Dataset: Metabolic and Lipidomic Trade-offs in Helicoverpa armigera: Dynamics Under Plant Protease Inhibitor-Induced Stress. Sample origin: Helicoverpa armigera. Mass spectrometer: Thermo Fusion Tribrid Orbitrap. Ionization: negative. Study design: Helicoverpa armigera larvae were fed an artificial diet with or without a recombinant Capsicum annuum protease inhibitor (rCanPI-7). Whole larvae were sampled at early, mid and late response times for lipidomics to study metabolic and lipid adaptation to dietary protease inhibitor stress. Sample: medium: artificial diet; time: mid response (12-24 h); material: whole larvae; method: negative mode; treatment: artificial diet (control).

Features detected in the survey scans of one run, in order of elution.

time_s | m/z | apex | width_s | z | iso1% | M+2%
426 | 636.4068 | 4.1e4 | 9 | 1 | 48 | -
426 | 649.4806 | 2.0e4 | 16 | 1 | 45 | -
426 | 620.4117 | 1.3e4 | 9 | - | - | -
427 | 397.1688 | 4.9e4 | 16 | - | - | -
427 | 563.5050 | 4.9e4 | 9 | 1 | 31 | -
427 | 859.5363 | 3.4e4 | 11 | 1 | 59 | -
427 | 349.2361 | 3.1e4 | 25 | - | - | -
427 | 905.5427 | 3.0e4 | 11 | 1 | 55 | -
427 | 481.3325 | 2.7e4 | 20 | - | - | -
427 | 329.1526 | 2.5e4 | 12 | - | - | -
427 | 873.5165 | 2.5e4 | 14 | 1 | 62 | -
427 | 895.5140 | 2.0e4 | 11 | 1 | 40 | 42
427 | 410.1768 | 1.6e4 | 11 | - | - | -
427 | 485.2108 | 1.2e4 | 27 | - | - | -
427 | 474.2860 | 1.1e4 | 43 | - | - | -
427 | 996.5411 | 1.1e4 | 29 | - | - | -
427 | 945.5742 | 1.0e4 | 12 | - | - | -
427 | 689.1736 | 9.5e3 | 30 | - | - | -
429 | 662.4225 | 9.6e4 | 12 | 1 | 53 | 12
429 | 327.2541 | 6.3e4 | 23 | 1 | 21 | -
429 | 646.4276 | 5.5e4 | 9 | 1 | 49 | -
429 | 400.1480 | 5.4e4 | 9 | 1 | 17 | 30
429 | 459.1286 | 4.2e4 | 12 | 1 | 25 | 38
429 | 536.3725 | 4.1e4 | 12 | 1 | 36 | -
429 | 453.1301 | 3.3e4 | 11 | - | - | -
429 | 377.2730 | 3.3e4 | 32 | - | - | -
429 | 505.3361 | 3.0e4 | 20 | 1 | 25 | -
429 | 468.1822 | 2.9e4 | 12 | 1 | 26 | -
429 | 456.1292 | 2.8e4 | 11 | - | - | -
429 | 457.1276 | 2.6e4 | 14 | - | - | -
429 | 455.1022 | 2.6e4 | 135 | - | - | -
429 | 651.3756 | 2.6e4 | 12 | - | - | -
429 | 299.9192 | 2.1e4 | 14 | - | - | -
429 | 928.5539 | 1.8e4 | 23 | 1 | 54 | -
429 | 458.1298 | 1.7e4 | 14 | - | - | -
429 | 339.2003 | 1.7e4 | 34 | - | - | -
429 | 455.1286 | 1.6e4 | 11 | - | - | -
429 | 553.1986 | 1.4e4 | 25 | - | - | -
429 | 619.4583 | 1.3e4 | 41 | - | - | -
429 | 1147.4348 | 1.3e4 | 29 | - | - | -
429 | 328.1685 | 1.3e4 | 29 | - | - | -
429 | 536.1702 | 1.2e4 | 12 | - | - | -
429 | 735.5058 | 1.1e4 | 12 | - | - | -
429 | 417.3376 | 1.1e4 | 25 | - | - | -
429 | 608.1521 | 9.9e3 | 11 | - | - | -
431 | 593.4794 | 7.7e4 | 21 | 1 | 43 | 12
431 | 426.1717 | 7.6e4 | 12 | 1 | 18 | -
431 | 265.1480 | 4.1e4 | 20 | - | - | -
431 | 772.5161 | 4.0e4 | 69 | 1 | 54 | -
431 | 379.1796 | 2.8e4 | 16 | - | - | -
431 | 1011.4598 | 2.7e4 | 37 | 1 | 65 | -
431 | 433.3694 | 2.5e4 | 9 | - | - | -
431 | 432.3611 | 1.8e4 | 9 | - | - | -
431 | 449.1615 | 1.6e4 | 11 | - | - | -
431 | 479.3736 | 1.1e4 | 11 | - | - | -
431 | 677.4619 | 1.0e4 | 12 | - | - | -
431 | 661.4671 | 1.0e4 | 9 | - | - | -
431 | 1064.5283 | 9.6e3 | 20 | - | - | -
431 | 362.1667 | 9.6e3 | 29 | - | - | -
433 | 609.4742 | 8.6e4 | 16 | 1 | 39 | -
433 | 615.3310 | 5.8e4 | 9 | 1 | 30 | 26
433 | 983.5665 | 5.3e4 | 9 | 1 | 66 | 37
433 | 395.2440 | 4.9e4 | 11 | 1 | 21 | -
433 | 571.3313 | 2.7e4 | 7 | - | - | -
433 | 469.3453 | 2.3e4 | 11 | 1 | 29 | -
433 | 575.3741 | 2.3e4 | 11 | - | - | -
433 | 407.1770 | 2.1e4 | 16 | - | - | -
433 | 642.3502 | 1.9e4 | 11 | - | - | -
433 | 693.3475 | 1.7e4 | 12 | - | - | -
433 | 1010.5855 | 1.6e4 | 9 | 1 | 56 | -
433 | 461.3640 | 1.0e4 | 57 | - | - | -
433 | 680.5112 | 9.8e3 | 25 | - | - | -
433 | 565.3452 | 9.4e3 | 7 | - | - | -
435 | 751.2703 | 6.1e4 | 21 | 1 | 43 | -
435 | 840.5404 | 2.7e4 | 20 | 1 | 50 | -
435 | 955.2324 | 1.9e4 | 25 | - | - | -
435 | 537.2792 | 1.9e4 | 23 | 1 | 36 | 37
435 | 673.2541 | 1.6e4 | 21 | - | - | -
435 | 605.2663 | 1.4e4 | 25 | - | - | -
435 | 567.3692 | 1.2e4 | 9 | - | - | -
435 | 1023.2196 | 1.1e4 | 12 | - | - | -
435 | 564.2979 | 1.0e4 | 20 | - | - | -
436 | 819.2578 | 4.5e4 | 21 | 1 | 42 | -
436 | 675.4959 | 3.6e4 | 16 | 1 | 54 | -
436 | 887.2450 | 2.9e4 | 18 | 1 | 35 | -
436 | 525.3354 | 2.4e4 | 20 | - | - | -
436 | 837.6289 | 2.3e4 | 9 | 1 | 53 | -
436 | 479.3002 | 1.5e4 | 9 | - | - | -
436 | 456.2188 | 1.5e4 | 20 | - | - | -
436 | 440.2237 | 1.2e4 | 23 | - | - | -
436 | 463.3434 | 1.2e4 | 16 | - | - | -
438 | 723.5952 | 1.9e4 | 12 | 1 | 55 | -
438 | 752.4881 | 1.7e4 | 16 | - | - | -
438 | 746.4989 | 1.7e4 | 36 | 1 | 62 | -
438 | 535.1811 | 1.5e4 | 7 | - | - | -
442 | 457.2266 | 7.2e4 | 16 | 1 | 25 | -
442 | 651.4962 | 1.7e4 | 30 | - | - | -
444 | 695.5225 | 3.9e4 | 16 | 1 | 37 | -
444 | 695.2828 | 2.3e4 | 20 | 1 | 45 | -
444 | 831.2578 | 1.2e4 | 9 | - | - | -
445 | 559.3078 | 5.9e4 | 14 | 1 | 40 | -
445 | 627.2952 | 3.4e4 | 14 | 1 | 32 | -
445 | 341.2697 | 1.9e4 | 27 | 1 | 25 | -
445 | 763.2703 | 1.9e4 | 18 | 1 | 35 | -
445 | 423.3481 | 9.3e3 | 27 | - | - | -
447 | 825.1079 | 1.5e4 | 12 | 1 | 47 | -
447 | 473.2216 | 1.3e4 | 20 | - | - | -
449 | 876.5610 | 2.0e4 | 20 | 1 | 59 | -
449 | 1041.4480 | 9.3e3 | 11 | - | - | -
451 | 769.4991 | 4.7e4 | 14 | - | - | -
451 | 837.4864 | 2.8e4 | 16 | 1 | 44 | -
451 | 905.4740 | 2.5e4 | 14 | 1 | 41 | -
451 | 929.5788 | 1.8e4 | 14 | 1 | 75 | -
451 | 605.4545 | 1.7e4 | 14 | - | - | -
451 | 834.5510 | 1.7e4 | 39 | - | - | -
451 | 788.5088 | 1.4e4 | 16 | - | - | -
452 | 605.8882 | 1.2e4 | 23 | - | - | -
452 | 421.3112 | 1.1e4 | 12 | - | - | -
454 | 721.5379 | 5.0e4 | 18 | 1 | 46 | -
454 | 897.4902 | 1.5e4 | 28 | - | - | -
454 | 973.4608 | 1.4e4 | 14 | - | - | -
454 | 786.8434 | 1.2e4 | 20 | - | - | -
456 | 697.5390 | 3.2e4 | 11 | 1 | 49 | -
456 | 718.8561 | 2.5e4 | 20 | - | - | -
456 | 782.8318 | 2.3e4 | 20 | - | - | -
456 | 537.9006 | 1.7e4 | 23 | - | - | -
456 | 860.8476 | 1.2e4 | 18 | - | - | -
456 | 417.3011 | 1.1e4 | 12 | - | - | -
458 | 481.3358 | 4.8e4 | 11 | 1 | 36 | -
458 | 977.5998 | 3.2e4 | 9 | 1 | 73 | 22
458 | 792.8605 | 2.8e4 | 20 | - | - | -
458 | 571.4373 | 2.2e4 | 43 | 1 | 39 | -
458 | 931.5945 | 1.8e4 | 9 | 1 | 52 | -
458 | 673.4545 | 1.6e4 | 11 | - | - | -
458 | 313.2750 | 1.2e4 | 25 | - | - | -
458 | 850.8188 | 1.1e4 | 14 | - | - | -
458 | 745.4999 | 9.9e3 | 25 | - | - | -
458 | 708.8273 | 9.9e3 | 20 | - | - | -
460 | 723.5541 | 5.3e4 | 16 | 1 | 51 | -
461 | 560.3335 | 1.6e4 | 14 | - | - | -
461 | 775.5340 | 1.4e4 | 11 | - | - | -
461 | 327.2907 | 1.2e4 | 23 | - | - | -
461 | 628.3221 | 1.1e4 | 11 | - | - | -
461 | 864.5889 | 9.7e3 | 36 | - | - | -
463 | 493.3577 | 4.8e4 | 7 | - | - | -
463 | 527.3291 | 4.4e4 | 16 | - | - | -
463 | 663.2808 | 2.3e4 | 20 | 1 | 36 | -
463 | 759.2695 | 2.3e4 | 25 | - | - | -
463 | 699.4707 | 2.1e4 | 12 | 1 | 61 | -
463 | 567.4632 | 1.9e4 | 21 | 1 | 47 | -
463 | 617.2756 | 1.1e4 | 16 | - | - | -
463 | 825.2420 | 1.1e4 | 32 | - | - | -
465 | 833.2741 | 9.5e4 | 36 | 1 | 42 | -
465 | 551.2949 | 9.2e4 | 27 | 1 | 31 | 31
465 | 1009.6617 | 8.2e4 | 11 | 1 | 58 | 23
465 | 595.2932 | 7.6e4 | 20 | 1 | 29 | -
465 | 987.6799 | 7.6e4 | 11 | 1 | 57 | 21
465 | 901.2615 | 7.6e4 | 34 | 1 | 45 | 11
465 | 553.3211 | 7.3e4 | 23 | 1 | 34 | -
465 | 619.2827 | 5.8e4 | 28 | 1 | 33 | 33
465 | 1145.6367 | 2.9e4 | 11 | 1 | 68 | -
465 | 691.2822 | 2.2e4 | 27 | 1 | 39 | -
465 | 895.2449 | 1.5e4 | 28 | - | - | -
465 | 646.3022 | 1.4e4 | 25 | - | - | -
465 | 645.2855 | 1.4e4 | 27 | - | - | -
465 | 757.2538 | 1.4e4 | 32 | - | - | -
465 | 805.5102 | 1.2e4 | 16 | - | - | -
465 | 369.1742 | 1.1e4 | 19 | - | - | -
465 | 849.2480 | 9.4e3 | 32 | - | - | -
467 | 578.3139 | 5.0e4 | 34 | 1 | 30 | -
467 | 1077.6486 | 3.3e4 | 11 | 1 | 83 | 33
467 | 863.5863 | 3.0e4 | 37 | - | - | -
467 | 397.3326 | 2.9e4 | 16 | 1 | 31 | -
467 | 597.3806 | 2.7e4 | 16 | 1 | 36 | -
467 | 493.3094 | 2.2e4 | 21 | - | - | -
467 | 577.2975 | 1.9e4 | 12 | - | - | -
467 | 713.2733 | 1.7e4 | 27 | - | - | -
467 | 623.2947 | 1.6e4 | 27 | - | - | -
467 | 827.2579 | 1.6e4 | 28 | - | - | -
467 | 926.5397 | 1.2e4 | 16 | - | - | -
468 | 969.2487 | 4.3e4 | 37 | 1 | 39 | -
468 | 823.2454 | 2.9e4 | 36 | 1 | 44 | -
468 | 753.2501 | 9.6e3 | 21 | - | - | -
470 | 493.3200 | 5.9e4 | 25 | - | - | -
470 | 687.2702 | 5.2e4 | 30 | 1 | 36 | 34
470 | 494.3582 | 4.7e4 | 20 | 1 | 37 | -
470 | 755.2578 | 4.0e4 | 36 | 1 | 44 | -
470 | 770.5002 | 2.4e4 | 36 | - | - | -
470 | 891.2327 | 2.4e4 | 36 | 1 | 40 | -
472 | 858.5514 | 8.9e4 | 18 | 1 | 50 | -
472 | 929.5799 | 2.0e4 | 14 | 1 | 47 | -
472 | 699.3068 | 1.8e4 | 23 | - | - | -
474 | 550.3894 | 1.5e4 | 16 | - | - | -
475 | 1091.5782 | 6.2e4 | 11 | 1 | 71 | 34
475 | 754.5042 | 6.1e4 | 29 | 1 | 45 | -
475 | 862.5827 | 6.0e4 | 37 | - | - | -
475 | 836.5672 | 4.1e4 | 14 | 1 | 48 | -
475 | 748.5146 | 2.1e4 | 14 | - | - | -
475 | 719.5116 | 1.4e4 | 14 | - | - | -
475 | 781.2608 | 1.3e4 | 28 | - | - | -
